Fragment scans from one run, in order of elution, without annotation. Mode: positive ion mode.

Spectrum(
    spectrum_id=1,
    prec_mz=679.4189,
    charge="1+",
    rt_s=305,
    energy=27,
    msms=[
    (679.2772,1),
    (679.3042,1),
    (679.4137,100),
    (679.5226,1),
    (679.5513,1)
]
)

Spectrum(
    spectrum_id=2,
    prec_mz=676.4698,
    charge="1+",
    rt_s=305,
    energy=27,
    msms=[
    (184.0722,78),
    (267.1209,88),
    (268.1243,89),
    (323.1832,67),
    (324.1865,100),
    (325.1887,57),
    (416.1756,58),
    (417.1785,65),
    (473.2406,64),
    (529.3033,88)
]
)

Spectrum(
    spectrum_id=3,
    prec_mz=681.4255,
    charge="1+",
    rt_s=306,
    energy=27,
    msms=[
    (111.0655,1),
    (184.0715,2),
    (409.8383,1),
    (495.2630,3),
    (496.2663,7),
    (551.3239,2),
    (552.3283,11),
    (608.3908,9),
    (664.4539,4),
    (681.4200,100)
]
)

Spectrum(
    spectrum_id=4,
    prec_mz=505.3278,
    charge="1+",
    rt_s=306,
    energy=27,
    msms=[
    (148.8465,4),
    (232.9056,3),
    (319.1074,4),
    (320.1109,5),
    (375.1693,41),
    (376.1728,100),
    (431.2318,13),
    (432.2347,68),
    (462.2642,5),
    (488.2972,28)
]
)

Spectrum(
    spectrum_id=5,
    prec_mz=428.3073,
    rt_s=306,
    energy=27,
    msms=[
    (85.0280,100),
    (95.0851,2),
    (97.1008,2),
    (109.1007,1),
    (123.1162,1),
    (144.1012,4),
    (267.2665,5),
    (285.2769,1),
    (369.2976,18),
    (428.3041,43)
]
)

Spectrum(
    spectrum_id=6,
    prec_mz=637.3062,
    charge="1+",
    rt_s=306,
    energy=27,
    msms=[
    (147.1162,1),
    (239.0453,2),
    (295.1075,1),
    (337.0212,8),
    (393.0838,12),
    (469.1147,7),
    (525.1769,50),
    (581.2391,100),
    (637.3013,15)
]
)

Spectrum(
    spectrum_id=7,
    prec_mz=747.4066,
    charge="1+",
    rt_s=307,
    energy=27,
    msms=[
    (89.0591,3),
    (133.0849,3),
    (259.1673,1),
    (679.4139,100)
]
)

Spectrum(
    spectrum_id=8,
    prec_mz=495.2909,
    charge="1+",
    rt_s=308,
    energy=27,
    msms=[
    (148.8393,2),
    (427.3004,100)
]
)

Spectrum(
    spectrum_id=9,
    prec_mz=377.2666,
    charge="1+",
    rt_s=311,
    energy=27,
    msms=[
    (89.0592,14),
    (117.0089,9),
    (256.3011,8),
    (377.2635,100)
]
)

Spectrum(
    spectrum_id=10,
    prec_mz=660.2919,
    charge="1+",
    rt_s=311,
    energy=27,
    msms=[
    (89.0590,4),
    (133.0851,4),
    (148.8292,2),
    (148.8386,3),
    (148.8499,3),
    (148.8605,2),
    (184.0719,2),
    (581.3447,2),
    (602.3738,2),
    (660.2867,100)
]
)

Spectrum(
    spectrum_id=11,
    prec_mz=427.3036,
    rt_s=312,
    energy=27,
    msms=[
    (324.3239,1),
    (427.3002,100)
]
)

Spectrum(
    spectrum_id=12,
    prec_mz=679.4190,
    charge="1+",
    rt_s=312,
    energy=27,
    msms=[
    (679.2781,1),
    (679.4138,100),
    (679.5225,1),
    (679.5504,1)
]
)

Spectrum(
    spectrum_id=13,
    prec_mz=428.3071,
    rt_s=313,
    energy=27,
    msms=[
    (85.0280,100),
    (95.0851,2),
    (97.1008,1),
    (120.0801,2),
    (144.1011,4),
    (166.0854,2),
    (267.2666,5),
    (285.2770,1),
    (369.2976,20),
    (428.3040,34)
]
)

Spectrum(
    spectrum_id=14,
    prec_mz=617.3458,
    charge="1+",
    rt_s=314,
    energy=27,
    msms=[
    (108.9255,3),
    (149.8859,3),
    (348.8585,3),
    (364.9254,3),
    (405.4408,4),
    (405.4806,3),
    (473.0380,4),
    (478.4352,3),
    (617.3412,100)
]
)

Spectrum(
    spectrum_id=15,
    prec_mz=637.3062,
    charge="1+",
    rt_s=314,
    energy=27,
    msms=[
    (306.8491,2),
    (337.0207,8),
    (393.0830,11),
    (423.4781,2),
    (469.1147,7),
    (525.1768,46),
    (545.0759,2),
    (581.2390,100),
    (622.4415,2),
    (637.3027,12)
]
)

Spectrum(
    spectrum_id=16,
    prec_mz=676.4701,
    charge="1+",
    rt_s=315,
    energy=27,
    msms=[
    (184.0722,100),
    (267.1216,12),
    (268.1247,15),
    (323.1839,11),
    (324.1871,13),
    (325.1887,10),
    (416.1767,8),
    (417.1781,10),
    (473.2423,11),
    (529.3023,16)
]
)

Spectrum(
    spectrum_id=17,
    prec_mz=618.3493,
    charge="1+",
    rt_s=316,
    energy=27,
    msms=[
    (125.9574,16),
    (143.0675,14),
    (159.0216,15),
    (222.8265,14),
    (278.8915,17),
    (288.9206,18),
    (308.1460,14),
    (399.1454,14),
    (419.1219,15),
    (618.3441,100)
]
)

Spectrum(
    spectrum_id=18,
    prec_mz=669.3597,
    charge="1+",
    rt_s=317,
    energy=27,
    msms=[
    (75.0267,3),
    (100.8687,3),
    (141.0547,3),
    (203.0512,21),
    (236.9191,3),
    (354.0721,4),
    (403.3461,3),
    (406.8583,4),
    (541.3456,67),
    (601.3670,100)
]
)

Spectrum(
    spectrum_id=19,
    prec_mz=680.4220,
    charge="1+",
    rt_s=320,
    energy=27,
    msms=[
    (184.0720,1),
    (204.8574,1),
    (407.1054,1),
    (439.2012,1),
    (495.2625,21),
    (551.3249,31),
    (600.5695,1),
    (607.3871,26),
    (663.4481,9),
    (680.4171,100)
]
)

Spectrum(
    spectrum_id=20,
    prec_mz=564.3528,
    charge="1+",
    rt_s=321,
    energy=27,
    msms=[
    (89.0593,1),
    (434.2876,2),
    (546.3379,2),
    (564.3484,100)
]
)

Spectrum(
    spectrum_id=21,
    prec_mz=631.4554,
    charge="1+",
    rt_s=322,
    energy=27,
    msms=[
    (104.1062,2),
    (157.1601,2),
    (310.2177,2),
    (319.2219,4),
    (335.2169,10),
    (353.2274,11),
    (546.3489,2),
    (563.3451,19),
    (613.4390,7),
    (631.4503,100)
]
)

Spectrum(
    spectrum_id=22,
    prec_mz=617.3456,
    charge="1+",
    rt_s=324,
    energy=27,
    msms=[
    (133.0849,10),
    (158.1857,11),
    (213.0784,9),
    (226.9505,11),
    (376.1907,12),
    (455.9773,9),
    (521.7495,11),
    (562.2220,11),
    (617.3419,100)
]
)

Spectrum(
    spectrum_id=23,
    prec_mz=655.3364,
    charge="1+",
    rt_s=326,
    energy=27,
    msms=[
    (148.8324,5),
    (148.8428,10),
    (148.8543,5),
    (148.8642,5),
    (257.9487,5),
    (259.1682,5),
    (526.1802,20),
    (581.2389,15),
    (582.2422,100),
    (638.3045,63)
]
)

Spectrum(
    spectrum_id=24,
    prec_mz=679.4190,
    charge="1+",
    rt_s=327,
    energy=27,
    msms=[
    (86.0412,1),
    (100.1392,1),
    (184.0719,2),
    (261.1613,1),
    (299.0988,1),
    (458.9689,1),
    (609.5837,1),
    (640.4731,1),
    (679.4136,100)
]
)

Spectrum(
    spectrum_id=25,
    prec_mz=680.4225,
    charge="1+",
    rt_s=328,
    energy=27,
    msms=[
    (125.0407,2),
    (406.1888,2),
    (439.2001,3),
    (495.2240,4),
    (495.2624,57),
    (503.8477,3),
    (551.3248,83),
    (607.3867,60),
    (663.4478,18),
    (680.4169,100)
]
)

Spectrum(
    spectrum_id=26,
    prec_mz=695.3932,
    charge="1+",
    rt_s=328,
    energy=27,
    msms=[
    (105.9226,7),
    (184.0718,11),
    (269.7655,7),
    (475.5794,7),
    (480.9688,7),
    (534.0229,10),
    (541.8333,10),
    (640.4236,7),
    (695.3873,100)
]
)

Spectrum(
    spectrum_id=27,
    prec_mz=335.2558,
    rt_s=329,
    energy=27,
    msms=[
    (84.0802,6),
    (130.0776,5),
    (335.2532,100)
]
)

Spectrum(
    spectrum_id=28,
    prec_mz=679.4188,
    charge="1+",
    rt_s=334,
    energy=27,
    msms=[
    (129.0647,3),
    (130.0487,2),
    (138.1123,2),
    (147.0753,3),
    (184.0718,5),
    (407.4097,2),
    (574.1308,2),
    (595.1808,2),
    (632.9852,2),
    (679.4136,100)
]
)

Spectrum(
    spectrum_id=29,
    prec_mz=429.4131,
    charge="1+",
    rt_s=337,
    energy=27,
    msms=[
    (85.0280,4),
    (88.0752,1),
    (102.0909,1),
    (200.1995,36),
    (201.2030,30),
    (218.2099,1),
    (219.2134,1),
    (255.2301,21),
    (256.2334,34),
    (429.4100,100)
]
)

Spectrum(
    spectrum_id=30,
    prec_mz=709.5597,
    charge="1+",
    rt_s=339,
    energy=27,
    msms=[
    (353.2384,3),
    (353.2637,100),
    (353.2889,3),
    (379.2793,91),
    (398.9827,1),
    (406.7248,2),
    (415.1876,1),
    (442.4596,1),
    (521.9294,2),
    (609.9009,1)
]
)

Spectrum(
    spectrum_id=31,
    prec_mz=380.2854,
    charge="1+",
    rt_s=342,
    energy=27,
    msms=[
    (89.0591,29),
    (100.0749,11),
    (107.9662,14),
    (118.0855,17),
    (126.8313,11),
    (130.9374,8),
    (133.0851,17),
    (195.1210,19),
    (361.3218,9),
    (380.2831,100)
]
)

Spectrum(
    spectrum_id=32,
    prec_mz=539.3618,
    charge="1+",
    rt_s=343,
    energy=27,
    msms=[
    (104.1061,3),
    (184.0721,9),
    (449.3258,5),
    (459.3203,3),
    (460.3228,3),
    (461.3269,24),
    (477.3304,9),
    (478.3342,14),
    (479.3373,100),
    (539.3569,21)
]
)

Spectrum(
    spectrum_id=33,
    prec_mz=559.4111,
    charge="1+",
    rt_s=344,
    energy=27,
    msms=[
    (104.9915,5),
    (200.0442,1),
    (245.7592,1),
    (362.9608,1),
    (409.3976,1),
    (459.3215,4),
    (469.3002,2),
    (477.3304,30),
    (481.3022,13),
    (499.3125,100)
]
)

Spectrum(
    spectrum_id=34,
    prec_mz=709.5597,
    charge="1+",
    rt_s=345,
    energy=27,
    msms=[
    (184.0720,4),
    (249.7851,2),
    (353.2382,3),
    (353.2635,100),
    (353.2892,3),
    (379.2514,5),
    (379.2791,95),
    (417.8644,3),
    (544.8402,2),
    (544.8876,3)
]
)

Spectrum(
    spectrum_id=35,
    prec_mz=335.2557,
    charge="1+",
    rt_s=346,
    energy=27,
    msms=[
    (81.0694,21),
    (84.0803,18),
    (95.0849,28),
    (137.0806,12),
    (147.0794,19),
    (189.9766,13),
    (239.2333,10),
    (256.0944,12),
    (335.2534,100)
]
)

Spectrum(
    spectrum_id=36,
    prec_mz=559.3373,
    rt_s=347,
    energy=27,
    msms=[
    (104.9918,7),
    (144.0145,1),
    (459.3198,3),
    (469.3014,2),
    (477.3304,30),
    (481.3026,10),
    (499.3124,100),
    (559.3344,3)
]
)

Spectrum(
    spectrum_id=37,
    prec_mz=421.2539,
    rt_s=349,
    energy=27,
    msms=[
    (80.9472,3),
    (90.9762,51),
    (137.0174,1),
    (158.9628,2),
    (216.9215,1),
    (301.2086,4),
    (353.2637,100),
    (375.2453,2)
]
)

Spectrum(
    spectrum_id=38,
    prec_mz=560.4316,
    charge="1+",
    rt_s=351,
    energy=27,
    msms=[
    (104.1065,17),
    (104.9916,6),
    (146.9809,10),
    (284.2932,5),
    (355.3181,6),
    (478.3343,29),
    (482.3064,11),
    (499.3117,5),
    (500.3161,100),
    (501.2924,24)
]
)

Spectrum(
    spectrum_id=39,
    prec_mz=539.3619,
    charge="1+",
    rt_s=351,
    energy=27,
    msms=[
    (104.1062,3),
    (184.0722,13),
    (185.0758,2),
    (449.3269,5),
    (459.3210,3),
    (460.3239,3),
    (461.3268,24),
    (477.3313,6),
    (478.3339,13),
    (479.3374,100)
]
)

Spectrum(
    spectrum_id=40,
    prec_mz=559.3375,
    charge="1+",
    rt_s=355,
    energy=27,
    msms=[
    (104.9915,5),
    (236.9898,1),
    (293.3088,1),
    (372.4144,1),
    (406.6708,1),
    (459.3201,3),
    (477.3308,30),
    (481.3022,10),
    (499.3127,100),
    (559.3340,2)
]
)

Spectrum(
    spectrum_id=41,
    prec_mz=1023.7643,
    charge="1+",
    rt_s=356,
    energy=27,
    msms=[
    (120.9389,1),
    (123.0275,1),
    (217.0304,2),
    (294.3624,2),
    (408.4263,2),
    (445.3409,2),
    (463.3515,100),
    (523.3724,89),
    (612.9597,1),
    (970.0527,2)
]
)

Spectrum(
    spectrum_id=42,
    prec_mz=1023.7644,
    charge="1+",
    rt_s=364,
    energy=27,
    msms=[
    (94.8916,5),
    (139.9852,5),
    (287.2618,4),
    (322.7644,6),
    (359.7428,4),
    (408.1919,4),
    (408.2224,6),
    (432.3432,5),
    (463.3515,100),
    (523.3723,92)
]
)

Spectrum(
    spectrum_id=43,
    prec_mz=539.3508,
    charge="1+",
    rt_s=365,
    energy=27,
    msms=[
    (104.1062,23),
    (184.0723,54),
    (185.0755,9),
    (283.2610,22),
    (284.2639,48),
    (461.3293,10),
    (478.3342,12),
    (479.3390,100),
    (521.3789,11),
    (539.3455,98)
]
)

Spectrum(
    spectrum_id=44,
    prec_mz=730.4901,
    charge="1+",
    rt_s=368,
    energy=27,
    msms=[
    (184.0723,7),
    (323.1468,100),
    (379.2089,75),
    (415.1724,31),
    (471.1982,46),
    (471.2354,15),
    (489.2081,14),
    (527.2598,26),
    (527.2980,13),
    (583.3229,23)
]
)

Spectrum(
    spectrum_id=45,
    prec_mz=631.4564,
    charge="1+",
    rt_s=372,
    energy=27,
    msms=[
    (195.0976,2),
    (319.2215,8),
    (335.2166,10),
    (336.2206,2),
    (337.2334,10),
    (351.2118,3),
    (353.2262,3),
    (386.3206,1),
    (613.4383,3),
    (631.4494,100)
]
)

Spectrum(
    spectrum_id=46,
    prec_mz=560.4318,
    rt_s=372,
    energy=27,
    msms=[
    (90.9762,11),
    (104.1065,69),
    (146.9809,18),
    (208.9721,11),
    (220.9334,14),
    (260.2046,11),
    (288.9195,19),
    (478.3354,24),
    (500.3162,83),
    (501.2916,100)
]
)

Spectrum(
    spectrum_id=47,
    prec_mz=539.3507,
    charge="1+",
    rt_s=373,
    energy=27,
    msms=[
    (104.1065,50),
    (184.0722,100),
    (185.0762,21),
    (207.7839,10),
    (283.2629,12),
    (284.2658,22),
    (461.3312,13),
    (479.3387,64),
    (521.3770,24),
    (539.3495,83)
]
)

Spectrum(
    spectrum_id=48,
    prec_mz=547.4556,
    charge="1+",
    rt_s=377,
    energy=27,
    msms=[
    (81.0695,92),
    (95.0850,82),
    (119.0847,73),
    (123.1159,60),
    (149.1318,62),
    (216.9208,65),
    (339.8507,59),
    (406.3534,76),
    (406.3824,79),
    (488.2790,100)
]
)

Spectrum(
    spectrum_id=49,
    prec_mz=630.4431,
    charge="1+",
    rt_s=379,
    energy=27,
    msms=[
    (89.0591,6),
    (129.1011,3),
    (133.0851,4),
    (191.9390,3),
    (279.2298,6),
    (318.2107,4),
    (335.2161,6),
    (336.2208,5),
    (595.4886,8),
    (630.4382,100)
]
)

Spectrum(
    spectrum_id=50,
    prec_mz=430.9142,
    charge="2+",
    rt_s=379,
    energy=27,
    msms=[
    (90.9761,35),
    (109.2566,2),
    (158.9630,82),
    (173.4963,4),
    (226.9499,100),
    (334.0833,2),
    (339.3420,9),
    (532.0140,2),
    (615.5249,2),
    (849.1755,2)
]
)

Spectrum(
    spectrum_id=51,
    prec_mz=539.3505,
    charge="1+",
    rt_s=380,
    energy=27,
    msms=[
    (104.1061,3),
    (184.0719,4),
    (185.0746,1),
    (408.0496,1),
    (409.2834,2),
    (416.6659,1),
    (478.3324,1),
    (479.3393,3),
    (521.3331,1),
    (539.3455,100)
]
)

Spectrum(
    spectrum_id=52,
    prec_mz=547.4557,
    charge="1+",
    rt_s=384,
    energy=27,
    msms=[
    (93.0693,70),
    (95.0852,65),
    (109.1008,100),
    (135.1163,62),
    (147.1155,98),
    (159.1158,62),
    (175.1464,63),
    (216.9209,95),
    (281.8184,66),
    (407.6638,70)
]
)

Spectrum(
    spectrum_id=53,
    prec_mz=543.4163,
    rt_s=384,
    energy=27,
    msms=[
    (119.8476,46),
    (135.0018,38),
    (408.6760,44),
    (408.7590,50),
    (437.7619,39),
    (484.2511,100),
    (489.2548,43),
    (518.9780,44)
]
)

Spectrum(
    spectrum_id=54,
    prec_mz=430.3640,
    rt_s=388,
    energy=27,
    msms=[
    (90.9762,65),
    (120.0800,83),
    (158.9628,75),
    (166.0851,100),
    (226.9501,52),
    (230.1535,6),
    (311.2930,13),
    (322.3165,9),
    (339.3428,39),
    (340.0773,7)
]
)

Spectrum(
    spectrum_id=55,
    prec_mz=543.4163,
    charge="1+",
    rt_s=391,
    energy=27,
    msms=[
    (149.0734,70),
    (232.1938,8),
    (261.1252,13),
    (265.2518,7),
    (294.2776,20),
    (301.8079,7),
    (336.2871,99),
    (413.3166,100),
    (475.2955,7),
    (525.3688,86)
]
)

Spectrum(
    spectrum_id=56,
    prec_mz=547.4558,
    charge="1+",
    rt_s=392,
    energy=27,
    msms=[
    (95.0846,91),
    (175.1617,69),
    (203.8994,84),
    (214.0585,67),
    (216.9210,100),
    (285.2855,85),
    (309.9859,82),
    (407.8949,100),
    (473.8879,95),
    (510.0434,98)
]
)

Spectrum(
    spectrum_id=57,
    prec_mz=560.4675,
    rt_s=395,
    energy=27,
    msms=[
    (109.1007,28),
    (144.0999,19),
    (175.1473,26),
    (220.9330,42),
    (288.9196,100),
    (307.3692,21),
    (409.2196,22),
    (450.3060,20),
    (469.0654,20),
    (547.2789,24)
]
)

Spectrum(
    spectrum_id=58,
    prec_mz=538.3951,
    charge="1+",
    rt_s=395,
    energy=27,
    msms=[
    (104.1061,3),
    (184.0720,6),
    (283.2614,5),
    (392.8632,3),
    (406.8104,3),
    (463.3502,10),
    (464.3165,4),
    (464.3547,100),
    (478.3327,3),
    (538.3914,28)
]
)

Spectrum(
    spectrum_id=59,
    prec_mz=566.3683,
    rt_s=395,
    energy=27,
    msms=[
    (90.9759,1),
    (158.9626,1),
    (226.9497,8),
    (363.2702,1),
    (406.1618,1),
    (436.3022,2),
    (482.7058,1),
    (548.3550,2),
    (566.3640,100)
]
)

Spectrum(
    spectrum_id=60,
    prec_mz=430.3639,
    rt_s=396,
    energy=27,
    msms=[
    (90.9762,68),
    (120.0800,56),
    (158.9631,100),
    (166.0850,63),
    (216.1215,14),
    (226.9502,53),
    (311.2916,11),
    (339.3434,32),
    (388.7812,9),
    (406.8633,10)
]
)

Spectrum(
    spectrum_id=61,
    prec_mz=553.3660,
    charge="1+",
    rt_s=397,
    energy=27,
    msms=[
    (96.0562,4),
    (184.0721,100),
    (185.0759,18),
    (193.0657,4),
    (244.9903,4),
    (381.3003,4),
    (387.1451,4),
    (406.7518,4),
    (514.0023,4),
    (535.3929,6)
]
)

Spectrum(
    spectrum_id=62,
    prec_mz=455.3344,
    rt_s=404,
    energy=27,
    msms=[
    (455.2563,1),
    (455.2709,1),
    (455.3311,100)
]
)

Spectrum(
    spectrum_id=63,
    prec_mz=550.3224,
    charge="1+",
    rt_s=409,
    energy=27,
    msms=[
    (109.0909,3),
    (138.1514,3),
    (212.0960,4),
    (266.9655,3),
    (288.9190,6),
    (290.6925,3),
    (370.4392,3),
    (406.2765,3),
    (406.3037,4),
    (550.3189,100)
]
)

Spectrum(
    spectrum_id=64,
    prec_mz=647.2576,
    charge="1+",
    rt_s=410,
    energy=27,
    msms=[
    (142.9375,22),
    (164.9194,100),
    (174.7864,5),
    (184.0718,17),
    (185.0755,5),
    (232.9063,66),
    (377.2799,10),
    (437.2999,18),
    (459.3204,9),
    (511.2809,6)
]
)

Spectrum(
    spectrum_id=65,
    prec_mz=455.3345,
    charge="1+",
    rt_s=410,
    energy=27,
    msms=[
    (455.2562,1),
    (455.2714,1),
    (455.3312,100),
    (455.4063,1)
]
)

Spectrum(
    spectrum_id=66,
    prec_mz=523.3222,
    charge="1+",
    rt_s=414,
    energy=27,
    msms=[
    (184.0721,7),
    (185.0754,1),
    (455.3311,100),
    (463.3514,6)
]
)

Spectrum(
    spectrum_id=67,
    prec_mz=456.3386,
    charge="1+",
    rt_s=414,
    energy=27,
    msms=[
    (85.0280,60),
    (144.1012,3),
    (227.1991,48),
    (228.2308,9),
    (255.2302,8),
    (256.2618,56),
    (274.2722,2),
    (295.2977,2),
    (397.3287,12),
    (456.3356,100)
]
)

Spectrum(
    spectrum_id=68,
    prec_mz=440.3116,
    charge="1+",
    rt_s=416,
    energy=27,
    msms=[
    (95.0849,1),
    (149.1317,1),
    (283.2607,1),
    (335.0868,1),
    (340.3175,1),
    (440.3081,100)
]
)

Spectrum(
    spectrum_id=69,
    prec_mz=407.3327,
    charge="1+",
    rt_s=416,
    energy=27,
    msms=[
    (81.0690,3),
    (95.0847,4),
    (109.1004,3),
    (135.1157,4),
    (161.1318,3),
    (299.2731,3),
    (339.1520,8),
    (360.3207,5),
    (361.3245,100),
    (407.3295,52)
]
)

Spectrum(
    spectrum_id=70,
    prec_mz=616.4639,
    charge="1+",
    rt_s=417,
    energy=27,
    msms=[
    (197.1040,2),
    (309.3387,2),
    (319.2227,2),
    (320.2239,2),
    (335.2166,3),
    (336.2207,3),
    (438.9183,2),
    (578.7308,2),
    (598.4485,22),
    (616.4584,100)
]
)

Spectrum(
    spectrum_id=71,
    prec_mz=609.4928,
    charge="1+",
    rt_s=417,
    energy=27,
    msms=[
    (81.0694,68),
    (95.0850,57),
    (121.1002,61),
    (147.1161,48),
    (277.2138,100),
    (278.2183,61),
    (279.2299,74),
    (388.3264,91),
    (556.4410,64),
    (574.4515,99)
]
)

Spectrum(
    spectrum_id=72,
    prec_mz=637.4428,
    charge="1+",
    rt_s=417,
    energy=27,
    msms=[
    (142.9374,3),
    (164.9196,8),
    (222.8777,8),
    (263.8772,2),
    (341.2039,16),
    (357.1989,19),
    (405.9907,3),
    (581.2384,5),
    (619.4278,8),
    (637.4374,100)
]
)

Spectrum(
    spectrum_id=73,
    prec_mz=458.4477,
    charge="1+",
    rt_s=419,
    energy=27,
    msms=[
    (85.0280,3),
    (228.2307,15),
    (229.2341,22),
    (230.2372,12),
    (255.2301,8),
    (256.2336,19),
    (257.2364,13),
    (257.2651,3),
    (402.2245,6),
    (458.4443,100)
]
)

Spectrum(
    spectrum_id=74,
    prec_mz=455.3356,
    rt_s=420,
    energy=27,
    msms=[
    (455.2561,1),
    (455.3312,100),
    (455.3911,1),
    (455.4065,1)
]
)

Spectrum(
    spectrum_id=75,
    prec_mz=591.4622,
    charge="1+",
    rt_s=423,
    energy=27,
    msms=[
    (97.1005,38),
    (107.0850,44),
    (125.0950,38),
    (148.8361,43),
    (148.8468,55),
    (277.2144,61),
    (387.3236,35),
    (555.4381,35),
    (573.4472,45),
    (591.4552,100)
]
)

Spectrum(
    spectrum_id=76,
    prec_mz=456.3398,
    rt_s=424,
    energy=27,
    msms=[
    (85.0280,8),
    (88.0753,2),
    (102.0908,2),
    (227.1991,8),
    (228.2307,100),
    (246.2412,4),
    (255.2301,82),
    (256.2617,10),
    (397.3287,2),
    (456.3389,9)
]
)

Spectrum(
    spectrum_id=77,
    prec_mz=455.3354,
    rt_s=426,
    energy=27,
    msms=[
    (455.2566,1),
    (455.3311,100),
    (455.3911,1),
    (455.4061,1)
]
)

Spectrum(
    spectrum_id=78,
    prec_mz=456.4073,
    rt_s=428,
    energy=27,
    msms=[
    (85.0281,8),
    (88.0754,2),
    (200.1997,29),
    (227.1993,6),
    (228.2308,100),
    (246.2412,4),
    (255.2303,81),
    (256.2619,8),
    (283.2614,25),
    (456.4056,14)
]
)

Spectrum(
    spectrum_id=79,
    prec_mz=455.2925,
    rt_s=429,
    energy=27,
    msms=[
    (173.5045,100)
]
)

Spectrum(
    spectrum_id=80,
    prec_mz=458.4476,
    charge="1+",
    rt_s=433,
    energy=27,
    msms=[
    (200.1996,16),
    (201.2030,19),
    (202.2062,7),
    (228.2306,2),
    (229.2341,2),
    (256.2332,2),
    (283.2612,6),
    (284.2645,16),
    (285.2675,16),
    (458.4445,100)
]
)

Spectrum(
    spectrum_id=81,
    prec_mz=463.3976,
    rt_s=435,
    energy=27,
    msms=[
    (91.0570,14),
    (149.0439,11),
    (167.0543,10),
    (225.0409,4),
    (341.0155,7),
    (342.0157,20),
    (359.0261,34),
    (360.0262,100),
    (361.0235,7),
    (430.0866,20)
]
)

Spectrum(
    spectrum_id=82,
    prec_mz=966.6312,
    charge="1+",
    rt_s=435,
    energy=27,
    msms=[
    (172.9345,1),
    (203.1050,7),
    (259.1674,100),
    (460.1855,2),
    (495.3585,1),
    (549.3141,2),
    (550.3192,4)
]
)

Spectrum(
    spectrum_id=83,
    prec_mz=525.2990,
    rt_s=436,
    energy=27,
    msms=[
    (88.0138,1),
    (142.9377,100),
    (147.0798,1),
    (184.0719,2),
    (405.8709,1),
    (405.9035,1),
    (457.1813,2),
    (525.2975,1)
]
)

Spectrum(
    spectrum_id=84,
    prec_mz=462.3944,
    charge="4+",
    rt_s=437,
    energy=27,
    msms=[
    (91.0569,3),
    (149.0439,6),
    (167.0544,5),
    (225.0418,2),
    (341.0155,19),
    (359.0259,100),
    (360.0264,2),
    (429.0858,75),
    (430.0866,4),
    (445.1171,20)
]
)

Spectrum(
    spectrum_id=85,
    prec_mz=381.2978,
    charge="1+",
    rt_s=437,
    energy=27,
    msms=[
    (173.4994,2),
    (381.2947,100)
]
)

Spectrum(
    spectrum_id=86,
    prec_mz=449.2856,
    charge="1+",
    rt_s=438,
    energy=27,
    msms=[
    (90.9762,45),
    (148.8298,1),
    (148.8405,2),
    (148.8493,2),
    (148.8602,1),
    (329.2406,5),
    (381.2950,100),
    (403.2778,2)
]
)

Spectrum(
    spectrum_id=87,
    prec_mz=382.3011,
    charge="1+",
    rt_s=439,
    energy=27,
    msms=[
    (79.9195,1),
    (83.0848,1),
    (106.9304,1),
    (116.0698,2),
    (126.0901,2),
    (158.0280,1),
    (303.3497,1),
    (382.2981,100)
]
)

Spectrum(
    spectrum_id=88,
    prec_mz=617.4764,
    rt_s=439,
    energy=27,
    msms=[
    (148.8306,2),
    (148.8405,3),
    (148.8501,2),
    (259.0892,3),
    (315.2574,2),
    (319.2217,5),
    (321.2374,4),
    (588.2200,2),
    (599.4606,14),
    (617.4708,100)
]
)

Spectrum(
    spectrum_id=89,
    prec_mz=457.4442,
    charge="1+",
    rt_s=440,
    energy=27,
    msms=[
    (200.1996,27),
    (201.2030,20),
    (218.2099,1),
    (228.2306,2),
    (229.2341,2),
    (255.2300,1),
    (256.2336,2),
    (283.2612,15),
    (284.2646,26),
    (457.4415,100)
]
)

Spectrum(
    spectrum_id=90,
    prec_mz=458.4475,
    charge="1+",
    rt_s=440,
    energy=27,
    msms=[
    (200.1996,17),
    (201.2030,20),
    (202.2061,8),
    (228.2311,1),
    (229.2341,2),
    (256.2337,2),
    (283.2614,6),
    (284.2645,16),
    (285.2676,16),
    (458.4445,100)
]
)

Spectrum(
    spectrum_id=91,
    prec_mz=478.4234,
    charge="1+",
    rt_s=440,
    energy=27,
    msms=[
    (200.1995,94),
    (228.2304,7),
    (256.2619,1),
    (337.2710,2),
    (478.4198,100)
]
)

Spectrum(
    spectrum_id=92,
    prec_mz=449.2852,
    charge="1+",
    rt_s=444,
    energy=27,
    msms=[
    (90.9762,41),
    (137.0174,1),
    (329.2400,3),
    (381.2949,100),
    (403.2763,1)
]
)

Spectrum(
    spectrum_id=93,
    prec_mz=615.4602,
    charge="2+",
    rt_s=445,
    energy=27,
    msms=[
    (89.0593,4),
    (133.0851,4),
    (173.4982,3),
    (177.1107,2),
    (319.2224,4),
    (337.2320,1),
    (415.2509,1),
    (416.2548,1),
    (597.4454,2),
    (615.4550,100)
]
)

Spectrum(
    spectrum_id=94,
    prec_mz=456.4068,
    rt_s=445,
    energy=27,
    msms=[
    (85.0280,2),
    (88.0753,2),
    (102.0909,2),
    (200.1996,100),
    (218.2100,4),
    (228.2307,11),
    (255.2302,9),
    (256.2619,1),
    (283.2612,84)
]
)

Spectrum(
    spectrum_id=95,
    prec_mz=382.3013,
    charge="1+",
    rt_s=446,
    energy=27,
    msms=[
    (91.9136,2),
    (105.9468,2),
    (116.0698,3),
    (119.0466,2),
    (126.0905,4),
    (180.1045,2),
    (200.1874,2),
    (374.3098,2),
    (382.2983,100)
]
)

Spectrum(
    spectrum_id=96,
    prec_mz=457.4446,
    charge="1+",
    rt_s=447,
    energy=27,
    msms=[
    (85.0280,1),
    (200.1996,25),
    (201.2030,19),
    (228.2307,3),
    (229.2341,3),
    (255.2303,2),
    (256.2335,3),
    (283.2612,13),
    (284.2646,23),
    (457.4413,100)
]
)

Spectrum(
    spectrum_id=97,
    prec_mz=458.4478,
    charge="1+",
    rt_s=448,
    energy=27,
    msms=[
    (200.1996,15),
    (201.2030,19),
    (202.2064,9),
    (228.2304,2),
    (229.2342,2),
    (256.2330,2),
    (283.2612,5),
    (284.2646,17),
    (285.2676,18),
    (458.4444,100)
]
)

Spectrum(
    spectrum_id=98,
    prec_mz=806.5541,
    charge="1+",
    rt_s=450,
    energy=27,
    msms=[
    (86.0959,3),
    (124.9988,2),
    (129.8784,2),
    (146.9807,5),
    (184.0721,100),
    (601.5159,2),
    (623.4985,8),
    (747.4926,4),
    (748.4901,2),
    (806.5632,2)
]
)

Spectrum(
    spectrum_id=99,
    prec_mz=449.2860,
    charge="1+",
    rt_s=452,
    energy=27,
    msms=[
    (89.0590,2),
    (90.9762,44),
    (242.0722,1),
    (329.2398,5),
    (381.2947,100),
    (381.3238,2),
    (403.2744,1),
    (406.3662,1),
    (418.0887,1),
    (439.1718,1)
]
)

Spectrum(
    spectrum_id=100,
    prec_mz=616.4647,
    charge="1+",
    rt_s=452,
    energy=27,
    msms=[
    (89.0590,2),
    (133.0847,2),
    (226.0996,1),
    (317.2051,1),
    (319.2217,5),
    (320.2257,5),
    (338.2361,1),
    (408.3584,1),
    (598.4473,2),
    (616.4587,100)
]
)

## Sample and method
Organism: Helicoverpa armigera
Acquired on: Thermo Fusion Tribrid Orbitrap
Study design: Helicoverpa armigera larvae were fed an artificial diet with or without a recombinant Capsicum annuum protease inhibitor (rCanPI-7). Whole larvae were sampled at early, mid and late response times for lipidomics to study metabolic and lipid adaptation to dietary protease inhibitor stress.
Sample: treatment: artificial diet (control); medium: artificial diet; time: mid response (12-24 h); method: positive mode; material: whole larvae
Dataset: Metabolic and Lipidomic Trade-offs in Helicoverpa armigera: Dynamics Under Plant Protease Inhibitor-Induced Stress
